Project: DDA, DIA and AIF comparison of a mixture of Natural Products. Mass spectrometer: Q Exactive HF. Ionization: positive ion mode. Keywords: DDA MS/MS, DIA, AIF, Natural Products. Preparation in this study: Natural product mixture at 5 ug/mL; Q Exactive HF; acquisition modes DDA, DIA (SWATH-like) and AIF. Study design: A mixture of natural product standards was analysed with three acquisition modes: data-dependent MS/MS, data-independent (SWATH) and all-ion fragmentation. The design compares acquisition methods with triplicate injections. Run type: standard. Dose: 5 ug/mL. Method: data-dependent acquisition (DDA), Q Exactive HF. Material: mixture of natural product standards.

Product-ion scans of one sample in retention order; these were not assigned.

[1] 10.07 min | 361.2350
strong (>30%): 361.235 333.112
medium (5-30%): 318.089 346.084 303.066
weak (<5%): 331.061 329.081 62.982 249.109 290.093 315.101 301.085

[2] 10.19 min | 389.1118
strong (>30%): 184.889 225.043
medium (5-30%): 223.064 299.061 252.875 145.836 250.164

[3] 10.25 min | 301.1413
strong (>30%): 301.140
medium (5-30%): 62.983

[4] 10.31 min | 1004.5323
strong (>30%): 936.544
medium (5-30%): 409.235 429.261 397.235 636.312 214.045 174.050 213.037 209.042 345.204 453.224 427.246 607.399 381.241 441.262 320.110 419.216 618.298 202.045
weak (<5%): 451.241 596.321 104.057

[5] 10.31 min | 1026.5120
strong (>30%): 397.235 429.261
medium (5-30%): 636.312 419.217 174.050 214.045 202.045 451.244 213.037 596.323
weak (<5%): 303.327 172.034 437.225

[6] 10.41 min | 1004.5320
strong (>30%): 936.545 397.235
medium (5-30%): 636.313 429.261 409.237 214.045 174.050 213.038 209.042 419.218 427.243 345.204 453.222 320.112 607.397 596.318 202.045 574.307 381.240 441.260
weak (<5%): 451.244 618.305

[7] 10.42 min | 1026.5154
strong (>30%): 397.235 429.261
medium (5-30%): 636.313 174.051 419.214 214.045 202.044 213.037 451.244 217.972 217.946 172.035
weak (<5%): 131.008 436.183 596.312 303.329 437.227 240.023

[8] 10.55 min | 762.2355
strong (>30%): 74.097
medium (5-30%): 216.809 57.071

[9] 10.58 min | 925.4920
strong (>30%): 925.494
medium (5-30%): 449.252 311.147 893.458 270.121 781.401 123.116 69.034 113.061
weak (<5%): 239.104 455.240 305.171 183.063 240.127 877.992 140.037 145.169

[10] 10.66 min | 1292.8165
strong (>30%): 1224.831 1134.723
medium (5-30%): 1112.746 1084.746 1206.815
weak (<5%): 1196.837 136.087

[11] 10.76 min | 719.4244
strong (>30%): 719.421
medium (5-30%): 659.266 574.243 573.229 660.280 296.051 441.233
weak (<5%): 79.934 295.044 417.117 89.060 418.121 446.118 489.134 370.203 702.976 683.924 547.171 154.835 79.938 447.124

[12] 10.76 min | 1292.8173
strong (>30%): 1224.831 1134.724
medium (5-30%): 1112.742 1084.746 1206.806
weak (<5%): 646.424 136.087

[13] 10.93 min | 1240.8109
strong (>30%): 1240.813
medium (5-30%): 1128.721 1100.722 1222.814 1212.830
weak (<5%): 217.008 1112.741 137.864 217.034 303.328 393.226 848.539 662.401 1084.752 874.531 1029.647 944.626 302.168 106.123

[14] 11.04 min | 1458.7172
strong (>30%): 679.402 680.406 661.393
medium (5-30%): 662.398 447.274 465.282 487.304
weak (<5%): 466.286

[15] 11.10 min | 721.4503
strong (>30%): 689.424
medium (5-30%): 475.302 457.293 497.323 671.409
weak (<5%): 303.321

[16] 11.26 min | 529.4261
strong (>30%): 74.097 216.774
medium (5-30%): 303.337 124.102 503.501 185.165 122.146 63.966

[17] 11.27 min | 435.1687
strong (>30%): 74.097
medium (5-30%): 303.335 57.071 89.061 155.832 195.781 432.269

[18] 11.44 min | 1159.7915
strong (>30%): 467.371 715.401
medium (5-30%): 303.328

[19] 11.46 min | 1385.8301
strong (>30%): 693.418 675.408
medium (5-30%): 461.287 479.298

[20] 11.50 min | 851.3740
strong (>30%): 715.401
medium (5-30%): 697.395 737.383 225.041 686.661 88.118

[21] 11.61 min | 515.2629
strong (>30%): 515.261
medium (5-30%): 142.939 303.328 64.978 175.035 149.160 150.937 296.274 435.306 74.097 90.977 324.108

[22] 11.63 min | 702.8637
strong (>30%): 226.952 90.977 158.964
medium (5-30%): 217.838 362.926 89.060
weak (<5%): 226.926

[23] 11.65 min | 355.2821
strong (>30%): 355.283
medium (5-30%): 91.058 73.048 285.011 90.977 88.076 194.805

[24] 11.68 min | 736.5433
strong (>30%): 74.097
medium (5-30%): 57.071 495.267 439.202 607.387 52.075
weak (<5%): 88.014 76.030

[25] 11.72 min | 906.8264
strong (>30%): 226.952 158.964 90.977
medium (5-30%): 362.927 430.912 220.210 220.187
weak (<5%): 294.939 312.743

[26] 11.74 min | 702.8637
strong (>30%): 226.952 90.977 158.964
medium (5-30%): 362.926

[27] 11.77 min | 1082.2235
strong (>30%): 1082.219
medium (5-30%): 226.951 129.988 265.961 90.977 303.332 158.965 590.132 530.117 340.019 510.590 383.839 490.086

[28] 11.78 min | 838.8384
strong (>30%): 226.952 90.977 158.964
medium (5-30%): 362.926 294.939
weak (<5%): 303.317 430.914 226.926

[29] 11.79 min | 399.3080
strong (>30%): 399.309
medium (5-30%): 216.833 216.808 303.330
weak (<5%): 51.052 232.120

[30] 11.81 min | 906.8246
strong (>30%): 226.952 158.964 90.977
medium (5-30%): 362.926 430.912
weak (<5%): 294.941

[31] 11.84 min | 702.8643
strong (>30%): 226.952 90.977 158.964
weak (<5%): 362.927

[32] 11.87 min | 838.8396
strong (>30%): 226.952 158.964 90.977
medium (5-30%): 362.926 430.914
weak (<5%): 294.939

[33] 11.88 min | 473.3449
strong (>30%): 473.345
medium (5-30%): 74.097 64.978 132.988 285.893
weak (<5%): 84.016 301.065 83.074

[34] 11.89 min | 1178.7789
strong (>30%): 226.952 158.964 362.926 430.912
medium (5-30%): 90.977 498.900 221.779

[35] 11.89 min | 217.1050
strong (>30%): 217.105 80.948
medium (5-30%): 62.982 90.977

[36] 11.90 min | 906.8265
strong (>30%): 226.952 158.964 90.977
medium (5-30%): 362.926 430.913 294.939

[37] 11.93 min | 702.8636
strong (>30%): 226.952 90.977 158.964
medium (5-30%): 216.853
weak (<5%): 362.926

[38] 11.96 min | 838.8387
strong (>30%): 226.952 90.977 158.964
medium (5-30%): 362.926 294.939 430.916
weak (<5%): 217.988

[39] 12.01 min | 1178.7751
strong (>30%): 226.952 158.964
medium (5-30%): 430.914 362.927 90.977
weak (<5%): 498.897

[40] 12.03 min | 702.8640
strong (>30%): 226.952 90.977 158.964
medium (5-30%): 362.928

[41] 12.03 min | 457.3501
strong (>30%): 457.349
medium (5-30%): 184.890
weak (<5%): 237.212 105.956

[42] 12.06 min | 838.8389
strong (>30%): 226.952 158.964 90.977
medium (5-30%): 362.926 430.912 294.939

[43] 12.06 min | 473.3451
strong (>30%): 473.347
medium (5-30%): 64.978 74.097 132.988
weak (<5%): 231.852 51.008

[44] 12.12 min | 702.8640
strong (>30%): 226.952 90.977 158.964

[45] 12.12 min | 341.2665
strong (>30%): 341.266
medium (5-30%): 217.757 217.783 64.978 303.335 67.004

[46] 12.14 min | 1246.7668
strong (>30%): 226.952 430.914 158.964
medium (5-30%): 362.926 90.977 498.901 294.939

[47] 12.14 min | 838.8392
strong (>30%): 226.952 158.964 90.977
medium (5-30%): 362.926 294.939 430.913

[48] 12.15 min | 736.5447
strong (>30%): 74.097
medium (5-30%): 90.977 57.071 495.267 439.200 64.978 303.345 226.953 303.310 158.965 676.218

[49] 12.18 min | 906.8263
strong (>30%): 226.952 158.964 90.977
medium (5-30%): 362.926 430.916
weak (<5%): 294.940

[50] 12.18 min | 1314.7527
strong (>30%): 226.952 430.913 362.926 158.964
medium (5-30%): 90.977 498.899 566.889 294.939
weak (<5%): 226.926

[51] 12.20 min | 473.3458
strong (>30%): 473.346
medium (5-30%): 64.978 132.988 74.097 346.739
weak (<5%): 200.954 217.985 462.705 381.125

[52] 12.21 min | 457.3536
strong (>30%): 457.350
medium (5-30%): 217.770 120.966 184.890 184.979

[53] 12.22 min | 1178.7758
strong (>30%): 226.952 158.964 430.913 362.926
medium (5-30%): 90.977 294.939 498.901
weak (<5%): 566.887

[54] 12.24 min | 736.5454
strong (>30%): 74.097
medium (5-30%): 90.977 57.071 303.346 226.952 303.310 439.202 495.259 397.683 122.163

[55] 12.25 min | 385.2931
strong (>30%): 385.293
medium (5-30%): 218.983 219.008 74.097 64.978 148.950 159.904 155.044 299.857

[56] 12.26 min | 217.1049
strong (>30%): 217.104 80.948
medium (5-30%): 90.977 62.982
weak (<5%): 172.059

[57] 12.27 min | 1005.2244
strong (>30%): 1005.226
medium (5-30%): 218.116 226.952 90.977 626.391 200.072 303.346 303.311 198.138 74.097
weak (<5%): 181.872

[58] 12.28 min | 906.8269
strong (>30%): 226.952 158.964 90.977
medium (5-30%): 362.926 430.914 294.940

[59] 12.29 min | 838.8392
strong (>30%): 226.952 158.964 90.977
medium (5-30%): 362.926 294.939
weak (<5%): 430.916

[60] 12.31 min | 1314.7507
strong (>30%): 226.952 430.915 362.927
medium (5-30%): 158.964 90.977 498.903 566.888 220.771 294.939

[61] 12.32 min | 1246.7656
strong (>30%): 226.952 430.914 158.964
medium (5-30%): 362.926 90.977 498.901 566.890
weak (<5%): 294.940

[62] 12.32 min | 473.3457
strong (>30%): 473.345
medium (5-30%): 132.987 64.978 303.334
weak (<5%): 74.097 184.816 138.977 344.951

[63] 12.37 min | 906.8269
strong (>30%): 226.952 158.964 90.977
medium (5-30%): 362.927 430.913 216.769 294.939
